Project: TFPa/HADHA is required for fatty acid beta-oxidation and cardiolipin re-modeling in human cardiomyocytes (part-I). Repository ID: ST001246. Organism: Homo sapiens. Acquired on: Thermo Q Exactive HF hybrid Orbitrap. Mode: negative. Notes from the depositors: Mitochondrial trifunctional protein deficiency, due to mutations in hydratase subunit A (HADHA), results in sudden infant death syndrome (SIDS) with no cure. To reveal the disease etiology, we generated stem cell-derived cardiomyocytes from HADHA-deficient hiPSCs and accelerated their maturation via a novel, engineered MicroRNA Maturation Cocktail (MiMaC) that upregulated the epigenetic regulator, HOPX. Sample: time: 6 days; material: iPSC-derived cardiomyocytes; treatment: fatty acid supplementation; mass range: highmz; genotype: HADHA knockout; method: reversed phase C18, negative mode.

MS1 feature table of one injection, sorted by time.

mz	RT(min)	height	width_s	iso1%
1674.3861	7.23	1.9e5	3	105
1330.2137	7.47	1.4e5	3	94
1369.9203	7.97	3.8e5	6	85
1391.9019	7.97	1.4e5	5	-
1468.9350	8.00	2.1e5	7	-
1420.9356	8.02	2.2e5	10	-
1395.9339	8.04	4.2e6	5	84
1417.9166	8.04	1.3e6	5	88
1497.9789	8.06	2.0e6	5	92
1493.9462	8.06	1.5e6	5	-
1446.9450	8.06	1.1e6	6	-
1519.9660	8.06	4.3e5	4	90
1475.9763	8.06	2.8e5	4	18
1575.9526	8.07	1.4e5	5	-
1494.9495	8.07	1.3e6	5	52
1607.9396	8.07	1.7e5	4	89
1421.9495	8.08	2.7e7	5	87
1471.9583	8.08	6.8e6	10	80
1443.9307	8.08	6.1e6	4	87
1499.9889	8.08	8.8e5	5	35
1525.9344	8.08	6.2e5	4	88
1501.8904	8.08	3.7e5	4	93
1511.9180	8.08	2.4e5	4	83
1422.1569	8.08	2.0e5	4	78
1506.9238	8.08	1.9e5	4	74
1421.7421	8.08	1.7e5	5	77
1459.9010	8.08	1.5e5	4	75
1576.9555	8.08	1.4e5	5	-
1465.9096	8.08	2.4e5	4	97
1528.9100	8.10	4.1e5	5	72
1519.9430	8.10	2.7e5	2	-
1433.9315	8.14	1.8e5	4	-
1469.9453	8.15	1.5e7	6	91
1447.6885	8.15	2.7e5	3	-
1627.9425	8.15	1.9e5	4	-
1447.9646	8.15	1.3e8	5	88
1551.9479	8.15	1.1e6	5	91
1447.7519	8.15	9.1e5	3	76
1448.1788	8.15	8.7e5	5	88
1545.9304	8.15	7.8e5	5	-
1537.9291	8.15	3.9e5	5	99
1547.8971	8.15	3.6e5	3	114
1485.9129	8.15	3.2e5	5	95
1448.2391	8.15	3.1e5	5	225
1466.9422	8.15	3.0e5	2	154
1463.2206	8.15	1.8e5	2	70
1464.2509	8.15	1.6e5	3	-
1448.3015	8.15	1.5e5	2	80
1530.9501	8.15	1.5e5	3	-
1432.9388	8.16	2.6e5	2	-
1546.9385	8.16	6.2e5	5	-
1628.9386	8.16	1.9e5	2	-
1487.9305	8.17	1.6e5	6	51
1446.9569	8.19	3.1e5	1	-
1634.9585	8.19	1.6e5	4	58
1553.9422	8.19	4.5e5	12	-
1554.9267	8.19	4.4e5	8	-
1491.9281	8.19	2.7e5	5	88
1532.9403	8.19	2.3e5	7	73
1633.9595	8.19	1.6e5	4	-
1539.9348	8.20	1.4e5	3	34
1530.9038	8.21	1.5e5	4	-
1409.9509	8.24	3.6e5	6	86
1555.9260	8.24	3.2e5	8	56
1467.9943	8.24	1.4e5	5	96
1571.9524	8.24	1.6e5	5	113
1473.9807	8.25	1.3e7	5	92
1495.9617	8.25	3.6e6	5	94
1577.9678	8.25	4.1e5	5	93
1581.9448	8.25	2.2e5	5	-
1580.9439	8.27	2.9e5	5	-
1558.9544	8.27	1.4e5	5	-
1517.9425	8.28	1.6e5	5	88
1438.9754	8.29	1.5e5	4	28
1435.9659	8.30	1.1e6	4	88
1371.9334	8.30	4.2e5	8	87
1457.9474	8.30	3.1e5	5	87
1373.9405	8.33	1.5e5	8	-
1397.9491	8.38	3.6e6	5	84
1499.9953	8.38	2.7e6	5	93
1419.9317	8.38	1.0e6	6	81
1521.9796	8.38	7.6e5	5	99
1461.9889	8.38	1.7e5	5	97
1495.9621	8.40	2.0e6	4	91
1502.0042	8.40	1.3e6	6	34
1578.9712	8.40	2.0e5	4	-
1609.9583	8.40	1.4e5	2	95
1445.9464	8.42	4.5e6	3	90
1527.9447	8.42	4.2e5	2	100
1503.9058	8.42	2.8e5	3	119
1467.9267	8.42	2.0e5	3	-
1513.9327	8.42	1.9e5	4	81
1508.9381	8.42	1.6e5	2	79
1423.9657	8.42	1.8e7	4	90
1473.9761	8.42	7.5e6	8	91
1529.9274	8.44	3.3e5	6	116
1526.0085	8.45	2.9e5	5	93
1450.7065	8.47	1.5e5	3	-
1468.9502	8.48	2.2e5	6	128
1551.9196	8.48	1.6e5	5	-
1449.9803	8.49	8.7e7	5	92
1471.9613	8.49	1.2e7	6	88
1553.9661	8.49	1.0e6	6	-
1449.7666	8.49	5.9e5	6	78
1547.9465	8.49	5.7e5	6	104
1450.1944	8.49	5.6e5	5	93
1534.9506	8.49	2.8e5	7	-
1487.9250	8.49	2.2e5	6	110
1470.4616	8.49	2.1e5	5	-
1532.9198	8.49	2.0e5	2	-
1449.7043	8.49	1.9e5	6	-
1450.2565	8.49	1.9e5	5	246
1629.9438	8.49	1.8e5	2	98
1539.9455	8.51	3.7e5	7	89
1549.9576	8.51	2.4e5	5	-
1550.9038	8.51	2.3e5	4	-
1535.9645	8.51	1.9e5	8	-
1451.2600	8.51	1.5e5	5	145
1554.9675	8.52	8.0e5	7	-
1636.9668	8.52	1.5e5	5	-
1493.9399	8.53	2.5e5	8	97
1621.9577	8.53	1.5e5	6	96
1475.9957	8.53	1.4e7	7	90
1556.9413	8.53	5.3e5	4	66
1555.9604	8.53	5.1e5	8	-
1531.9156	8.53	2.9e5	10	-
1635.9658	8.53	2.2e5	1	-
1481.0100	8.53	1.4e5	7	-
1480.0097	8.55	5.4e5	7	-
1573.9687	8.55	1.6e5	5	-
1497.9770	8.56	3.5e6	6	-
1411.9654	8.56	2.0e5	7	79
1579.9817	8.58	3.9e5	6	-
1583.9581	8.58	2.1e5	7	-
1565.9602	8.58	1.4e5	7	-
1519.9568	8.59	1.6e5	5	82
1574.9704	8.59	1.5e5	5	-
1498.9806	8.59	3.2e6	6	-
1580.9846	8.59	3.6e5	6	68
1582.9594	8.59	2.7e5	7	-
1437.9815	8.62	6.6e5	6	87
1459.9645	8.62	2.1e5	6	89
1502.0118	8.71	2.6e6	6	90
1523.9942	8.71	8.3e5	6	94
1373.9488	8.71	4.6e5	7	89
1463.9983	8.71	3.2e5	6	88
1395.9302	8.71	1.4e5	6	89
1505.9218	8.75	1.7e5	5	94
1401.9713	8.75	8.1e5	7	-
1421.9470	8.75	5.5e5	7	90
1530.9586	8.75	1.7e5	5	-
1447.9623	8.76	2.1e6	6	86
1399.9644	8.76	2.0e6	7	81
1532.9385	8.76	4.5e5	8	-
1429.9940	8.76	3.4e5	5	-
1402.9744	8.76	2.9e5	7	-
1425.9811	8.78	9.0e6	5	87
1529.0273	8.78	3.3e5	6	-
1536.9693	8.78	2.5e5	7	79
1529.9478	8.78	1.7e5	5	-
1632.9704	8.78	1.5e5	6	-
1623.9660	8.78	1.5e5	7	-
1531.9360	8.78	4.5e5	8	-
1495.9601	8.78	2.6e5	7	-
1637.9895	8.78	1.9e5	7	-
1489.9420	8.78	1.6e5	5	91
1453.1697	8.78	1.5e5	3	-
1533.9344	8.79	3.9e5	8	50
1475.9874	8.79	5.0e6	7	-
1555.9812	8.79	7.5e5	7	103
1528.0266	8.79	3.5e5	5	-
1549.9630	8.79	3.5e5	7	-
1451.7817	8.79	2.6e5	5	86
1452.8311	8.79	1.6e5	5	53
1638.9949	8.79	1.6e5	7	57
1631.9695	8.79	1.6e5	7	-
1541.9634	8.80	3.3e5	7	85
1496.9640	8.80	2.6e5	7	-
1451.9961	8.81	4.2e7	5	89
1473.9770	8.81	8.8e6	7	86
1557.9758	8.81	4.4e5	9	-
1550.9642	8.81	3.6e5	6	48
1452.2106	8.81	3.0e5	5	72
1624.9758	8.81	1.5e5	7	-
1543.9696	8.81	1.5e5	7	-
1471.4730	8.81	1.4e5	3	59
1478.0109	8.86	1.2e7	6	90
1499.9926	8.86	2.9e6	6	95
1558.9588	8.86	4.7e5	9	76
1581.9978	8.86	3.4e5	6	-
1504.0271	8.88	9.5e5	12	-
1583.0003	8.88	2.8e5	6	73
1584.9743	8.88	2.1e5	6	-
1506.0349	8.88	4.2e5	12	35
1585.9731	8.89	1.8e5	7	55
1505.0313	8.93	8.8e5	13	-
1526.0100	8.93	3.1e5	12	-
1439.9978	8.93	2.5e5	6	84
1460.0026	8.93	1.4e5	8	100
1466.0143	9.00	1.9e5	6	91
1527.0138	9.00	3.0e5	11	-
1349.9501	9.00	1.9e5	7	83
1375.9654	9.06	8.2e5	6	84
1397.9471	9.06	2.8e5	5	80
1530.0444	9.06	1.4e5	6	-
1401.9806	9.08	2.8e6	5	85
1423.9632	9.08	8.6e5	5	85
1531.0485	9.08	1.4e5	6	-
1507.9366	9.08	1.7e5	5	126
1427.9973	9.09	5.1e6	5	89
1449.9782	9.09	1.7e6	5	84
1531.9732	9.09	1.6e5	5	102
1454.0123	9.12	6.8e6	6	91
1533.9547	9.12	2.1e5	7	114
1475.9933	9.12	2.1e6	6	91
1559.0021	9.13	2.2e5	6	-
1557.9988	9.15	2.4e5	6	-
1559.9864	9.16	1.8e5	7	124
1502.0089	9.17	1.0e6	5	86
1480.0269	9.17	3.0e6	5	89
1506.0432	9.23	3.2e5	7	86
1377.9818	9.37	1.0e6	5	85
1399.9634	9.37	3.5e5	5	90
1403.9972	9.37	3.3e6	5	86
1425.9794	9.37	1.1e6	5	85
1475.9949	9.37	2.1e5	6	92
1430.0132	9.40	1.8e6	7	88
1451.9948	9.40	6.6e5	7	87
1456.0282	9.44	1.3e6	7	88
1478.0099	9.44	4.5e5	7	91
1482.0434	9.49	4.0e5	7	83
1504.0266	9.49	1.5e5	7	85
1484.0507	9.50	1.7e5	6	-
1406.0136	9.73	1.4e5	6	88
1432.0297	9.75	2.8e5	6	87
1458.0447	9.79	2.7e5	8	-
1459.0484	9.80	2.5e5	6	48
1264.0290	11.90	1.9e5	3	96
1222.9144	11.98	2.7e5	12	94
1264.0200	12.04	1.5e5	2	-
1262.0121	12.05	3.2e5	2	92
1206.8905	12.12	2.2e5	12	-
1336.9994	12.12	1.4e5	16	91
1304.1683	12.14	8.5e5	1	104
1290.1527	12.14	4.1e5	1	95
1280.1237	12.14	3.9e5	1	101
1205.8881	12.14	2.2e5	9	-
1250.9378	12.14	1.6e5	15	-
1207.8899	12.14	1.5e5	9	-
1326.1887	12.17	1.5e5	2	95
1372.2300	12.21	2.5e6	2	109
1358.2141	12.21	1.1e6	2	111
1348.1858	12.21	9.6e5	2	106
1256.0505	12.21	5.1e5	15	101
1247.9333	12.21	3.5e5	11	104
1376.2175	12.21	1.8e5	2	48
1259.0554	12.21	1.6e5	15	-
1440.2933	12.26	1.9e6	2	115
1426.2780	12.26	8.9e5	2	113
1416.2489	12.26	7.2e5	2	109
1494.3401	12.31	2.5e5	2	112
1370.1370	12.31	1.0e6	18	113
1328.0901	12.31	5.9e5	18	105
1508.3556	12.31	5.0e5	1	127
1258.0546	12.31	3.2e5	15	-
1406.1074	12.31	2.0e5	13	98
1484.2237	12.31	2.0e5	23	112
1442.1771	12.31	2.0e5	23	122
1552.3036	12.31	1.8e5	21	132
1430.0959	12.31	1.7e5	18	116
1484.3138	12.31	1.6e5	1	117
1292.0276	12.31	1.5e5	13	98
1486.2267	12.38	1.7e5	26	-
1222.3147	12.44	5.1e5	4	-
1208.2997	12.44	4.9e5	3	96
1223.3180	12.45	4.7e5	4	46
1250.3456	12.47	4.9e5	3	94
1236.3301	12.47	2.3e5	3	96
1264.3611	12.47	4.4e5	4	100
1278.3768	12.50	2.1e5	4	95
1292.3923	12.51	4.3e5	3	100
1306.4078	12.51	4.2e5	3	-
1308.4148	12.51	2.1e5	3	35
1307.4113	12.51	4.3e5	3	-
1334.4389	12.53	3.5e5	3	95
1320.4237	12.53	1.8e5	4	97
1348.4545	12.54	3.3e5	3	105
1390.5013	12.59	2.3e5	4	108
1376.4858	12.59	2.1e5	4	112
1432.5492	12.62	2.2e5	4	110
1418.5336	12.62	2.1e5	4	105
1460.5802	12.64	1.4e5	4	114
